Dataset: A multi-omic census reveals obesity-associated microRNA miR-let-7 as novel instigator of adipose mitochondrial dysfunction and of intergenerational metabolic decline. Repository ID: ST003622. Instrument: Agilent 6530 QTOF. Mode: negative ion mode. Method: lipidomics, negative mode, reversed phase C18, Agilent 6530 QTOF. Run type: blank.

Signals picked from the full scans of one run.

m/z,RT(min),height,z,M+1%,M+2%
311.173,3.74,1.3e3,-,-,-
505.277,3.74,1.0e3,-,-,-
269.094,3.74,1.0e3,-,-,-
283.040,3.75,1.3e3,-,-,-
180.976,3.75,1.0e3,-,-,-
221.010,3.75,9.6e2,-,-,-
583.401,3.77,1.6e3,1,56,-
425.306,3.77,1.4e3,-,-,-
321.005,3.77,1.3e3,-,-,-
381.233,3.77,1.0e3,-,-,-
219.012,3.77,1.0e3,-,-,-
423.149,3.77,1.5e3,-,-,-
219.008,3.77,1.1e3,-,-,-
403.124,3.77,1.0e3,-,-,-
240.980,3.77,1.0e3,-,-,-
482.151,3.77,9.4e2,-,-,-
159.080,3.78,1.3e3,-,-,-
203.032,3.78,1.3e3,-,-,-
441.002,3.78,1.0e3,-,-,-
430.157,3.78,1.0e3,-,-,-
311.177,3.79,1.2e3,-,-,-
297.270,3.79,9.1e2,-,-,-
422.139,3.81,1.7e3,-,-,-
155.005,3.81,1.7e3,-,-,-
291.201,3.81,1.4e3,-,-,-
325.186,3.82,1.1e3,-,-,-
171.101,3.82,1.2e3,-,-,-
276.214,3.82,1.1e3,-,-,-
359.000,3.83,1.6e3,-,-,-
447.266,3.83,1.1e3,-,-,-
276.211,3.83,9.5e2,-,-,-
134.049,3.84,1.0e3,-,-,-
325.313,3.85,9.5e2,-,-,-
319.233,3.85,9.2e2,-,-,-
374.996,3.87,1.8e3,-,-,-
309.284,3.87,1.6e3,-,-,-
475.213,3.87,1.1e3,-,-,-
375.182,3.87,9.8e2,-,-,-
181.074,3.89,1.6e3,-,-,-
633.401,3.90,1.1e3,1,53,-
